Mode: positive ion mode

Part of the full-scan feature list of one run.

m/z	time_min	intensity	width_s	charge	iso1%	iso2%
146.163	0.70	2.3e2	5	1	10	-
110.000	0.72	8.0e2	4	-	-	-
223.984	0.72	6.2e2	4	-	-	-
200.969	0.72	4.5e2	4	-	-	-
182.960	0.72	4.1e2	4	-	-	-
198.937	0.72	3.4e2	4	1	20	-
112.006	0.72	3.4e2	5	1	6	-
640.874	0.72	3.3e2	3	1	63	59
111.009	0.72	3.2e2	5	-	-	-
638.874	0.72	3.0e2	3	-	-	-
382.922	0.72	2.2e2	4	-	-	-
224.988	0.72	2.2e2	4	-	-	-
225.985	0.72	2.1e2	3	1	18	-
128.018	0.72	2.0e2	5	-	-	-
384.922	0.72	1.9e2	3	-	-	-
114.987	0.73	1.8e2	4	-	-	-
131.125	0.74	4.3e2	6	-	-	-
116.069	0.75	2.1e2	2	-	-	-
320.860	0.76	8.3e2	2	-	-	-
542.721	0.78	1.2e3	3	-	-	-
458.760	0.78	9.4e2	3	-	-	-
544.723	0.78	6.9e2	3	-	-	-
460.760	0.78	4.5e2	2	-	-	-
794.610	0.78	2.3e2	3	-	-	-
206.878	0.79	1.8e3	2	-	-	-
122.921	0.79	1.2e3	3	-	-	-
292.841	0.79	1.0e3	3	-	-	-
632.643	0.79	7.7e2	3	-	-	-
716.603	0.79	7.3e2	2	-	-	-
208.882	0.79	5.9e2	3	-	-	-
718.605	0.79	5.7e2	2	-	-	-
548.686	0.79	5.1e2	2	-	-	-
634.645	0.79	4.6e2	3	-	-	-
464.722	0.79	4.5e2	3	-	-	-
124.922	0.79	2.1e2	3	-	-	-
722.569	0.79	4.5e2	3	-	-	-
212.841	0.80	1.1e3	2	-	-	-
334.987	0.80	2.0e2	3	-	-	-
251.025	0.81	1.9e3	2	-	-	-
208.969	0.81	9.8e2	2	-	-	-
112.894	0.81	4.0e2	2	-	-	-
213.070	0.82	1.4e3	2	-	-	-
222.984	0.82	1.2e3	2	-	-	-
196.048	0.82	2.2e2	3	-	-	-
175.110	0.83	2.9e3	2	-	-	-
296.060	0.83	6.9e2	2	-	-	-
176.120	0.83	4.4e2	2	-	-	-
185.030	0.84	1.1e3	2	-	-	-
310.823	0.84	3.0e2	2	-	-	-
147.072	0.85	5.4e2	4	-	-	-
258.105	0.85	4.4e2	3	-	-	-
174.892	0.85	2.6e2	7	-	-	-
104.099	0.85	6.6e2	4	-	-	-
130.044	0.85	5.9e2	5	-	-	-
148.059	0.86	2.8e2	3	-	-	-
214.056	0.87	2.1e2	2	-	-	-
455.108	0.89	2.0e2	3	-	-	-
263.012	0.91	3.1e2	8	-	-	-
323.070	0.91	2.4e2	3	-	-	-
458.180	0.92	5.0e2	2	-	-	-
723.183	0.92	2.2e2	4	-	-	-
117.072	0.92	2.0e2	2	-	-	-
553.111	0.93	9.6e2	2	-	-	-
438.049	0.93	7.7e2	2	1	18	-
818.116	0.93	3.0e2	3	-	-	-
585.111	0.93	2.9e2	3	-	-	-
263.084	0.93	2.2e2	6	1	19	-
261.032	0.93	2.0e2	4	-	-	-
504.159	0.93	1.8e2	2	-	-	-
358.089	0.94	2.2e3	2	-	-	-
396.045	0.94	1.4e3	3	1	20	22
476.002	0.94	1.3e3	3	1	19	25
612.151	0.94	8.5e2	2	1	33	23
359.096	0.94	4.5e2	2	-	-	-
795.137	0.94	4.4e2	3	-	-	-
913.055	0.94	4.0e2	2	-	-	-
344.078	0.94	3.8e2	2	-	-	-
360.093	0.94	3.7e2	2	-	-	-
182.028	0.94	3.3e2	2	-	-	-
834.081	0.94	3.3e2	2	1	58	34
584.117	0.94	3.3e2	2	-	-	-
532.192	0.94	3.0e2	2	-	-	-
244.090	0.94	2.8e2	2	-	-	-
198.041	0.94	2.6e2	2	-	-	-
197.048	0.94	2.4e2	2	-	-	-
833.089	0.94	2.1e2	2	-	-	-
915.045	0.94	1.9e2	2	-	-	-
875.093	0.94	1.9e2	3	-	-	-
461.989	0.94	1.8e2	2	-	-	-
381.069	0.95	1.6e3	6	-	-	-
196.041	0.95	1.1e3	3	-	-	-
664.107	0.95	2.5e2	3	1	33	-
513.959	0.96	5.4e2	4	1	15	36
182.028	1.29	2.5e2	2	-	-	-
344.079	1.29	2.0e2	2	1	16	-
118.083	1.30	2.2e2	3	-	-	-
130.083	1.31	3.1e2	2	-	-	-
310.085	1.46	2.8e2	8	1	17	-
308.074	1.47	1.9e3	7	-	-	-
309.090	1.47	5.0e2	8	-	-	-
